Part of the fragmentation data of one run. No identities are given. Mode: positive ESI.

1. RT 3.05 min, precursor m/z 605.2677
m/z,RelativeIntensity
161.0574,62
163.0852,65
164.0414,71
171.0266,62
181.0502,73
187.0702,64
191.0962,65
201.1279,71
205.1240,67
211.0618,71
221.1346,71
229.0945,64
230.0376,73
233.1181,60
245.1002,64
261.0805,100
263.1054,60
265.0993,91
267.1525,76
287.0809,60
296.1064,58
307.1553,100
309.1649,73
313.0616,62
323.1436,84
325.1565,95
351.1660,86
353.1942,76
356.1735,60
356.2131,67
361.1219,63
365.1190,83
367.2124,79
369.2255,92
405.1897,64
603.2014,93

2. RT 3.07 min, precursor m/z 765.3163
m/z,RelativeIntensity
98.9768,33
115.0373,38
137.0562,33
145.0474,35
151.0795,36
172.0971,39
185.0432,49
196.8112,36
201.0377,36
203.0381,35
209.0841,34
218.0726,34
245.1469,38
249.1176,48
249.1516,34
251.0842,46
252.1297,48
255.0734,36
271.1106,39
273.0649,43
376.0408,41
379.2340,35
425.2252,48
441.1420,52
442.5387,36
515.1927,37
519.1476,37
521.2031,79
539.1908,34
540.2027,35
601.1878,36
603.1979,84
604.2039,100
604.7589,40
605.2064,50
763.3293,43

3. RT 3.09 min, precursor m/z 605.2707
m/z,RelativeIntensity
125.0599,44
158.9951,69
171.0787,54
180.9740,41
211.0793,43
213.0339,47
213.0717,44
221.0845,42
225.0864,45
231.0542,94
235.1203,50
241.0687,42
249.1099,58
250.1420,42
267.1557,65
281.1372,44
286.1183,46
297.1636,44
311.0980,44
321.1312,89
323.1394,100
348.0950,45
351.1774,52
354.1986,52
363.1353,42
365.1311,82
370.2231,44
379.1090,46
397.1228,53
397.1763,43
398.1188,70
411.1068,42
428.1811,44
435.1656,47
451.1308,50
590.1973,73

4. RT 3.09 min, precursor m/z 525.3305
m/z,RelativeIntensity
100.0103,20
107.0506,20
124.0545,22
125.0599,28
135.0453,19
151.0358,25
157.0599,30
163.0726,23
167.0757,26
177.0531,21
181.0424,27
187.0772,27
189.0888,26
201.0897,22
209.0819,28
215.0364,26
219.0974,68
220.1047,25
235.0868,26
249.1065,21
251.1205,20
265.1409,30
267.1550,68
279.1305,26
281.1378,100
283.1483,59
291.1190,27
293.1372,37
295.1133,40
295.1476,28
297.1303,22
307.1219,23
327.0887,21
460.8548,21
479.2417,31
523.1924,23

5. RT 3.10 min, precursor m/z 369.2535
m/z,RelativeIntensity
97.0084,32
105.0703,51
107.0074,26
127.0491,30
129.0518,26
134.0972,28
136.0477,29
144.9852,26
145.1026,27
149.0600,27
151.0111,29
160.9919,27
161.1086,30
178.1283,31
179.0690,26
180.0123,37
181.0820,29
181.2015,32
187.1139,26
189.0912,31
190.0769,27
193.0742,28
195.0382,26
195.0710,40
197.0734,46
198.0882,27
205.0467,27
205.0672,27
206.0793,32
213.0391,28
251.1142,26
262.0841,28
281.1718,26
293.0996,30
367.1637,82
367.2079,100

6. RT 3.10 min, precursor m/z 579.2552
m/z,RelativeIntensity
115.0580,4
117.0686,7
123.0435,4
141.0693,4
155.0712,5
159.0023,8
167.0702,100
168.0719,8
173.0585,16
174.0641,5
181.0493,19
187.0726,10
205.0823,16
216.0792,5
219.1029,5
221.0776,4
223.1548,7
229.0167,7
231.1025,5
233.0798,10
235.0967,6
247.0290,11
248.0856,4
249.1111,17
265.1425,4
279.1135,4
282.1496,5
305.0322,5
321.1328,6
323.1438,5
337.1136,5
339.1248,4
387.1451,13
388.1445,6
401.1648,4
417.1536,30

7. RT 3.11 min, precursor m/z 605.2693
m/z,RelativeIntensity
93.0693,44
136.0454,41
138.1339,46
159.0875,44
161.0549,66
165.0925,47
169.0401,46
169.0704,46
187.0349,43
188.0698,47
194.8549,46
197.0402,60
207.0939,42
249.1200,100
257.0445,46
276.0898,41
285.1570,48
311.0909,46
325.1494,64
336.0904,41
347.1531,47
353.1402,45
353.1942,65
355.1760,42
365.1966,76
366.1367,57
369.2502,44
397.1222,81
398.0842,48
398.1187,45
415.1387,59
428.1830,42
429.1622,43
438.1406,43
445.1804,51
590.1919,56

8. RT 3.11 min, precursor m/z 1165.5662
m/z,RelativeIntensity
159.0812,1
167.0719,2
179.0546,2
187.0760,2
189.0908,1
204.0748,1
205.0500,1
207.1025,2
219.1008,5
220.1033,1
221.1171,2
231.0990,1
233.1208,2
248.9120,1
249.1122,100
250.1152,21
251.1245,6
267.1229,18
268.1243,3
299.0944,1
387.1496,1
417.1515,4
418.1632,1
513.1855,1
556.2447,1
579.2089,2
583.1931,1
602.2050,3

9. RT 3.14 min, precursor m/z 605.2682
m/z,RelativeIntensity
94.0079,44
101.0710,42
138.0685,43
153.0141,54
179.0743,47
181.0526,58
183.0236,44
183.0812,52
187.1145,43
189.0566,68
190.1015,58
196.0810,48
201.1562,53
211.0803,47
225.0877,61
259.0827,42
262.1227,48
265.1173,43
265.1383,66
281.1431,46
283.1157,59
289.1421,67
323.1410,63
337.1572,63
339.1377,42
339.1798,66
341.1871,53
351.2108,43
361.1523,43
365.1384,100
365.1964,52
425.0743,43
443.1821,67
443.2252,51
529.1971,44
602.1876,45

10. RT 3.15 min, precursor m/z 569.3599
m/z,RelativeIntensity
95.0481,15
132.0259,17
141.1086,17
147.0518,16
149.0620,15
151.0375,25
161.1308,16
165.0527,17
171.0632,26
181.0532,27
197.0777,16
205.0459,39
217.0406,17
218.0613,16
222.9067,16
267.1591,49
268.1568,18
283.1542,23
297.1410,21
299.1469,17
305.1364,17
307.1508,20
309.1287,20
312.3269,19
323.1474,100
325.1597,35
325.1996,34
326.1665,19
326.2232,16
330.1204,17
339.1768,37
367.2060,20
439.5239,16
459.2299,17
567.2628,23
567.3016,18

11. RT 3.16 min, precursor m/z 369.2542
m/z,RelativeIntensity
107.0486,19
121.0431,18
147.0566,18
158.0559,17
159.0851,19
171.1118,18
175.0446,20
175.0682,19
177.0524,17
183.0936,16
187.0378,18
188.1627,22
189.0639,16
191.0899,17
193.1268,18
194.9799,18
197.0495,16
213.0920,18
214.0802,17
219.0226,17
224.1015,17
227.0076,17
250.0849,18
257.1659,17
267.1563,16
279.0917,16
323.1983,18
325.1998,22
351.0695,18
351.1805,17
351.2183,66
352.1844,35
352.2239,17
353.0881,23
367.1692,26
367.2086,100

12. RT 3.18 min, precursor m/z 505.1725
m/z,RelativeIntensity
109.0659,16
121.0648,29
124.0477,19
125.0620,25
133.0261,27
133.0949,17
151.0378,26
158.1132,16
168.1185,15
181.0491,19
189.0117,16
192.0833,18
199.0829,15
201.0884,18
204.0659,20
208.1042,16
218.0963,18
220.0403,15
231.0278,16
238.9471,17
251.1260,25
261.1106,23
263.1247,20
265.1020,35
265.1401,100
267.1574,50
271.0934,18
279.1201,15
281.1404,27
284.1436,17
292.1230,19
333.1347,16
337.0781,24
345.1380,18
456.0092,15
475.1709,17

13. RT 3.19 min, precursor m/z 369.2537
m/z,RelativeIntensity
77.8975,14
98.9851,14
105.0722,14
112.0391,15
116.0611,16
117.0659,24
118.1377,17
133.0674,23
133.1064,14
135.0798,17
145.9589,15
148.0460,16
149.0937,14
150.0570,15
163.0826,18
167.0790,14
168.0103,14
179.1061,17
189.0937,14
189.1238,15
217.0433,14
218.1327,36
219.0606,26
223.1499,14
225.0863,20
236.1380,24
241.0696,14
251.1268,16
254.1070,20
272.1225,14
309.1717,14
349.1931,40
351.2108,22
352.2239,14
367.1682,41
367.2036,100

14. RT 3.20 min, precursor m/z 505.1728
m/z,RelativeIntensity
138.1080,26
151.0695,28
162.0284,51
162.0683,26
163.0348,32
167.9123,31
169.0480,28
181.0474,39
184.0498,32
197.0454,26
203.0388,26
205.0456,25
207.0966,25
208.0592,26
217.0813,30
232.1050,30
240.0086,30
247.9068,27
249.0007,33
261.1128,26
263.1250,26
264.1275,38
265.1051,71
265.1404,100
266.1071,25
267.1606,30
268.1351,30
273.0417,45
278.1472,25
281.1299,39
307.1551,39
311.2532,27
323.1495,36
394.1262,28
403.1985,28
446.1223,28

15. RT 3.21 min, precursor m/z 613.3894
m/z,RelativeIntensity
101.0609,20
125.0575,25
140.9006,21
151.0744,28
167.0755,37
177.0584,33
181.0500,100
182.0490,27
185.0710,20
211.0761,22
265.0943,29
267.1553,26
277.0888,27
283.1402,23
297.1720,34
323.1530,29
335.1598,22
346.1679,22
349.1787,30
351.1174,22
351.1810,65
351.2086,41
353.1907,39
354.1955,22
355.1669,22
355.2121,45
363.1649,21
365.1953,22
367.1722,51
367.2128,22
368.1819,32
368.2278,22
369.1806,26
369.2264,59
401.1223,24
611.3340,23

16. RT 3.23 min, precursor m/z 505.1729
m/z,RelativeIntensity
109.0661,13
121.1077,8
137.0910,8
143.0522,7
144.0863,10
145.0594,7
149.1311,11
151.0624,8
159.1126,8
162.0321,9
172.0085,8
177.0894,11
181.0497,13
182.0575,7
189.0517,8
189.0993,7
195.0770,10
214.1790,7
221.0341,8
221.0827,10
235.0989,13
236.0848,7
247.0898,9
249.1099,7
261.1115,16
263.0926,16
263.1237,11
265.1062,26
265.1373,32
266.1404,8
267.1561,100
268.1655,11
279.1028,10
279.1424,11
344.9706,8
365.0815,9

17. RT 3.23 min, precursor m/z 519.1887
m/z,RelativeIntensity
123.0863,16
147.0493,15
151.0373,26
157.0948,16
158.1433,15
159.0834,13
177.1317,15
181.0497,25
183.0678,19
185.0685,14
195.0766,14
198.0714,14
207.0768,18
219.0947,13
233.0423,15
234.0811,14
247.0933,14
255.0939,14
265.0703,14
267.1573,100
268.1607,18
278.1190,15
279.1607,15
281.1764,14
284.0600,14
291.1222,14
303.1178,14
311.0979,14
312.8224,16
323.1400,25
347.0901,14
365.0862,26
410.1806,16
410.2652,14
429.1548,15
519.1942,17

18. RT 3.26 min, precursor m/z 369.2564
m/z,RelativeIntensity
56.9902,18
105.0674,23
118.0686,16
123.0620,16
135.0383,15
138.0311,13
154.0984,15
158.0958,15
162.0989,15
164.1052,15
167.9717,20
169.0869,16
178.0274,16
179.0690,20
181.0489,22
183.0359,16
186.1358,17
187.0812,15
188.1025,16
189.0948,15
204.0773,15
206.1649,14
207.1021,37
218.0964,16
219.0695,14
227.1004,16
229.0705,14
257.1625,16
293.1165,14
304.1608,15
309.1019,18
339.1157,16
349.1530,15
351.2150,56
367.1808,35
367.2097,100

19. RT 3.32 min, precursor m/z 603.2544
m/z,RelativeIntensity
62.0816,28
137.0605,43
147.0516,31
149.0660,33
152.0488,28
162.0304,32
165.0516,31
167.0673,36
167.0913,31
169.0480,35
181.0480,91
181.1451,30
182.0588,40
185.0411,46
195.1019,47
197.0865,31
227.0643,27
231.0882,32
235.0818,31
259.0771,31
260.0974,38
267.1567,36
268.0602,29
291.1186,43
301.0264,36
307.1509,30
309.0900,32
331.1163,82
332.1210,28
363.1516,56
407.1412,28
408.0927,32
440.1482,79
441.1518,100
442.1627,48
572.1845,30

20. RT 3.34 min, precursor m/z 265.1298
m/z,RelativeIntensity
102.0466,19
103.0531,11
104.0650,13
105.0680,13
106.0714,14
107.0847,28
115.0539,100
116.0593,10
117.0697,11
119.0494,10
126.0446,20
127.0546,12
128.0630,42
144.0569,12
145.0650,28
147.0419,51
155.0616,13
156.0579,40
157.0276,11
159.0384,18
160.0513,11
171.0996,19
173.0604,16
174.0640,15
175.0397,28
190.0620,82
197.0372,9
202.0623,10
204.0760,10
204.1796,10
217.0841,16
218.0846,19
220.0684,11
227.1285,16
245.1416,13
249.1485,21

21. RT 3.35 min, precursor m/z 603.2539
m/z,RelativeIntensity
117.0509,26
123.0421,38
149.0575,25
151.0428,24
167.0708,42
181.0502,100
182.0542,45
183.0571,30
185.0427,36
197.0845,27
207.0661,31
226.0676,32
252.1590,31
267.1561,50
285.1308,44
293.1297,29
299.0668,46
301.0948,41
305.1407,28
307.1504,27
319.1162,39
331.1184,24
337.1265,25
337.1674,29
338.1681,30
338.2007,25
339.1446,44
339.1768,82
340.1846,32
341.1617,46
343.1821,36
440.1455,58
441.1503,96
453.3168,29
523.1711,26
601.3242,25

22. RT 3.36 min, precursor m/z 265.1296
m/z,RelativeIntensity
91.0551,9
102.0476,27
103.0542,28
105.0698,13
115.0542,95
116.0587,19
117.0695,35
127.0546,13
128.0620,28
130.0409,18
131.0464,14
132.0549,11
144.0567,18
145.0652,49
146.0718,11
147.0436,43
147.0747,9
148.0469,8
155.0582,9
156.0576,59
157.0702,13
158.0356,9
159.0800,9
160.0546,10
172.0559,16
172.1076,10
173.0591,55
174.0673,11
175.0399,19
184.0502,10
187.0769,12
190.0618,100
191.0657,26
202.0626,10
209.1177,8
217.0876,47

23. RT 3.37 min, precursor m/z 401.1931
m/z,RelativeIntensity
128.0605,25
144.0564,54
156.0574,99
157.0593,31
167.0680,97
184.0489,25
203.0763,42
205.0877,45
208.0536,30
210.0664,41
212.0858,27
215.0828,26
217.0853,63
218.0826,24
219.0771,40
219.1010,38
220.0848,38
231.0769,24
238.0620,33
247.0750,48
247.0967,26
248.0833,42
256.0715,26
269.0783,27
271.0948,56
276.0788,39
279.1005,29
282.0513,28
293.0814,47
296.1015,26
307.0971,29
311.1288,30
315.0855,100
316.0926,38
330.1137,25
337.1036,26

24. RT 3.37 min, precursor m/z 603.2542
m/z,RelativeIntensity
91.8894,17
95.0469,20
107.0478,21
137.0572,23
165.0532,39
167.0693,41
168.0724,35
181.0491,50
185.0452,50
197.0803,67
203.0665,16
211.1572,17
217.0813,18
285.1302,24
301.0937,17
308.1552,21
309.0971,19
321.1606,31
323.1446,18
331.1166,54
337.1071,20
339.1835,22
341.1539,30
351.1790,21
359.1041,24
365.1564,19
367.1287,17
368.2134,19
425.1186,57
426.1245,25
440.1488,41
441.1505,100
442.1588,30
457.1237,17
458.1192,18
475.1298,17

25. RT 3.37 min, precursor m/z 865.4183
m/z,RelativeIntensity
141.0920,3
151.0376,4
181.0446,4
181.0634,3
181.1024,3
185.0439,6
185.2173,3
205.0485,3
246.9561,3
249.1610,3
259.0378,3
283.1310,3
283.1534,3
284.1505,4
285.1310,81
285.8021,3
286.1319,9
287.1033,7
287.1278,4
289.0927,3
309.0945,4
316.1938,3
317.1068,4
355.1086,4
379.1127,3
409.2175,3
423.1982,4
440.1383,7
441.1508,15
442.1565,5
469.2748,3
603.2047,100
603.3591,3
603.4706,3
604.2060,53
605.2093,14

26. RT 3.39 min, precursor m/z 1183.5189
m/z,RelativeIntensity
151.0453,1
181.1185,1
221.1111,1
237.1340,1
287.0800,1
287.1034,2
292.1709,1
314.2521,1
325.1889,1
325.3969,1
339.1076,2
344.2065,1
407.1416,1
419.1387,1
440.1401,3
440.2744,1
441.1492,6
442.1520,2
461.4654,1
471.1270,1
519.6569,1
573.1903,1
588.3575,1
594.0242,1
597.1787,1
598.2045,1
603.1057,2
603.2061,100
603.3160,1
604.2078,34
604.3044,2
605.2108,14
606.2183,2
607.2268,1
765.3342,1
925.1968,1

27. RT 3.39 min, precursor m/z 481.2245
m/z,RelativeIntensity
122.0375,36
123.0437,9
137.0595,100
138.0630,23
146.0326,7
151.0406,7
161.0618,8
165.0672,10
166.0768,10
194.0720,16
195.0757,7
205.0672,9
206.0697,8
211.0699,10
221.0603,9
222.0638,10
233.0590,9
235.0740,7
237.0895,17
238.0597,8
238.0978,12
253.0866,7
265.0855,38
265.1405,13
266.0893,18
267.1544,7
271.0922,10
277.0823,8
282.0857,10
285.1109,15
297.1084,16
298.1138,9
306.0852,7
329.1130,7
361.1430,8
479.2820,9

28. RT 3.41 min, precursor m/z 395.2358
m/z,RelativeIntensity
72.1069,60
102.9651,57
107.0510,61
123.0752,62
133.0606,55
133.1019,63
136.9934,56
137.0600,100
148.0856,56
149.0282,56
153.0570,55
157.0497,62
157.0973,56
158.9971,62
167.0772,59
168.0752,55
169.0611,57
173.0982,60
173.1296,55
183.0613,55
185.1455,62
192.0063,57
195.0965,63
214.0713,55
230.1010,59
237.0330,60
240.1383,60
274.0681,56
281.0950,60
295.1663,61
299.0738,57
304.1808,57
349.1676,64
352.1843,59
353.2262,60
379.2130,57

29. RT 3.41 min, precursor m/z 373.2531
m/z,RelativeIntensity
95.0844,25
105.0686,24
107.0868,32
108.0585,19
109.0644,23
109.1004,55
115.0518,17
119.0865,32
121.1022,35
122.0698,16
123.0820,14
123.1163,14
133.1002,38
134.1057,21
135.0808,14
135.1170,43
137.0942,29
137.1144,16
145.1019,17
149.1317,17
151.0756,16
151.1141,44
151.1456,44
153.1310,16
165.1610,13
166.0392,14
175.0734,20
175.1485,100
176.1537,15
179.0710,30
191.0697,18
192.0780,15
193.1572,60
205.0871,20
211.1684,39
371.2100,14

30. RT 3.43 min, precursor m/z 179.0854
m/z,RelativeIntensity
50.9970,17
74.9097,16
74.9596,13
89.0433,13
90.0483,16
91.0533,24
92.0258,14
92.0623,15
94.0406,24
95.9614,13
103.0558,14
105.0376,16
106.1267,14
107.0489,54
108.0234,13
108.0585,13
109.0299,18
109.0535,14
118.0412,100
119.0464,45
121.0276,28
121.0912,29
122.0430,14
133.0332,14
134.0327,14
135.0437,31
136.0512,38
137.0236,16
137.0560,13
141.0755,15
146.0364,58
146.0639,19
147.0410,28
150.0595,14
161.0623,26
163.0312,22

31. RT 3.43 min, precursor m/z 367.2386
m/z,RelativeIntensity
94.0773,18
94.9860,20
105.0702,20
107.0814,35
120.0409,20
121.1018,19
123.0427,19
139.0750,18
143.8692,21
145.1060,18
153.0756,23
156.1416,18
165.0745,19
171.0760,19
175.1049,18
177.0920,21
178.1229,19
189.1157,23
195.0909,27
207.0710,19
212.0337,18
225.0821,19
225.1418,20
239.0886,22
249.1422,29
251.1228,30
253.1222,26
261.1416,18
269.1229,19
276.7444,26
277.2574,19
347.1837,37
348.1505,19
349.1985,72
350.1983,47
365.1928,100

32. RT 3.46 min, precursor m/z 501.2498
m/z,RelativeIntensity
97.0299,30
111.9823,37
123.0421,35
125.0576,28
137.0613,59
152.1200,36
161.0524,29
165.0541,29
167.0682,100
169.0507,29
171.0942,32
176.1063,29
179.0184,31
181.0504,51
191.0678,36
201.0941,30
243.0560,29
245.0753,30
247.1718,29
255.1310,35
265.0922,28
265.1404,37
267.1612,51
272.1226,37
274.1000,29
279.1613,38
283.1459,46
295.1286,30
303.0901,28
311.1402,62
311.1834,28
317.1392,31
323.1528,41
334.0883,30
499.2440,49
499.2741,37

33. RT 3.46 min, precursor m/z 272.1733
m/z,RelativeIntensity
58.9218,4
97.0260,4
115.0676,5
116.9369,4
118.0427,5
119.0390,7
120.0561,6
128.0610,4
132.0418,4
139.0516,6
141.0677,7
142.1332,4
145.0469,6
146.0649,8
151.0550,6
152.0652,10
153.0719,7
155.0394,5
156.0585,4
157.0652,6
164.9903,4
165.0691,21
168.0596,4
169.0559,5
170.0724,4
172.0607,60
173.0696,100
174.0750,25
179.0610,4
181.0634,7
183.1150,4
185.0608,6
186.0916,4
195.0548,4
200.0840,5
254.1102,4

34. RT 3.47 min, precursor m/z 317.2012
m/z,RelativeIntensity
57.0157,5
95.0480,10
105.0325,8
105.0687,16
107.0496,100
112.0770,6
116.0582,5
123.0465,6
130.0907,6
133.0646,24
133.9958,5
135.8483,5
138.1292,5
141.0755,7
142.9238,5
146.0406,5
146.0728,8
147.0807,8
152.0650,7
153.0239,5
155.0527,6
156.0646,5
161.0945,13
165.0176,5
167.0323,5
168.1374,8
171.0838,5
173.1134,5
176.1010,5
187.1121,13
193.0907,5
194.1519,7
195.1020,7
220.1333,5
237.1593,9
257.0573,6

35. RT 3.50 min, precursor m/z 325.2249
m/z,RelativeIntensity
68.8880,48
83.9374,59
94.0445,63
115.0571,58
131.0853,72
131.9870,51
147.0783,51
161.0844,54
163.0803,55
170.0270,60
171.1048,54
173.1345,54
175.0709,52
184.0717,59
195.0771,97
196.0811,49
199.1029,49
201.1253,52
205.1226,80
208.0911,51
218.0701,52
218.1083,51
219.0991,57
222.1236,58
234.0636,52
241.0871,57
247.1063,66
251.9816,51
264.2003,98
288.1935,67
305.1711,77
311.0385,49
321.6844,56
321.9376,51
323.1509,55
323.1973,100

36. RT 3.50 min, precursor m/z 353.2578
m/z,RelativeIntensity
86.9148,8
107.0490,14
110.0297,10
111.0647,9
117.0725,11
121.1000,9
123.0420,11
133.0653,9
143.0856,9
148.0881,9
149.1334,10
161.0911,18
163.0726,9
171.0918,10
181.1213,10
184.0933,9
189.0393,11
193.0770,9
202.1277,10
205.0502,9
208.0194,9
217.1123,9
221.0875,9
223.1315,10
229.0466,9
237.0453,10
245.1876,10
249.9182,9
262.1389,9
283.1015,12
311.1753,10
327.0852,9
333.1670,17
335.2136,19
335.2417,15
351.1793,100

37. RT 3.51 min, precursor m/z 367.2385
m/z,RelativeIntensity
97.0652,15
107.0671,14
119.8363,12
121.0650,19
129.0607,14
134.1248,11
141.0732,13
149.0625,12
149.1135,15
152.9872,16
156.0995,12
163.0803,11
163.1057,13
169.0912,11
175.0750,12
177.8259,14
181.0490,11
193.0798,14
196.1111,11
210.1069,13
231.1732,15
249.1488,36
251.1804,12
271.1756,16
287.1419,12
292.0724,12
298.2766,15
302.1217,12
307.1588,13
309.1624,14
310.2426,12
319.1180,12
325.9426,12
331.1829,13
349.1962,100
365.1931,63

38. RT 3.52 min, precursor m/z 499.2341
m/z,RelativeIntensity
105.0376,48
107.0521,93
111.0583,55
119.0855,51
121.8495,51
123.0424,56
137.0595,50
138.0334,47
138.0941,50
150.0863,58
151.0374,83
163.0421,58
165.1206,56
168.0490,51
177.0947,50
180.1056,49
181.0480,80
182.0578,55
191.0678,52
208.7915,48
253.1412,53
259.0890,49
265.1133,58
266.1495,47
267.1132,51
269.1359,52
272.0967,47
295.1901,48
307.1557,50
308.1726,48
309.1845,55
318.0884,51
365.1843,50
408.2256,48
425.2173,49
497.2650,100

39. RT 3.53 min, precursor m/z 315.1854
m/z,RelativeIntensity
68.8797,3
76.0743,2
91.0564,3
103.0529,4
105.0070,3
105.0295,3
105.0694,16
106.9733,3
106.9936,3
107.0487,100
108.0517,8
121.0655,4
122.0339,3
123.0442,2
129.0701,2
133.0649,18
134.0672,3
135.0776,4
141.0644,3
149.0559,3
159.0779,3
165.0696,4
173.1631,3
185.1036,3
189.0677,3
191.0431,3
191.1393,3
193.0644,4
194.0757,3
205.1241,3
208.2057,3
208.9467,2
211.0695,2
214.1004,3
279.1712,3
283.1023,3

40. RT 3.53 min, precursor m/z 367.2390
m/z,RelativeIntensity
78.9330,11
105.0786,10
107.0855,13
108.0570,14
110.9745,12
115.0558,13
117.0574,10
121.0669,11
121.9285,13
122.0405,12
135.0791,18
136.0871,11
142.0384,11
145.0642,11
145.0993,12
148.0469,10
151.0355,13
159.0499,11
159.0773,13
176.1565,12
191.7721,12
200.0409,12
204.0574,11
207.0997,11
219.0695,11
248.0981,11
251.1249,20
273.1515,11
278.1820,11
291.1547,12
348.8413,11
349.1971,100
350.2045,41
352.1730,11
365.1549,16
365.1906,65

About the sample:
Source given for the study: LapTop
MS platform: maXis
Study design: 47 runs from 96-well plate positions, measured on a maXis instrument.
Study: LapTop v2
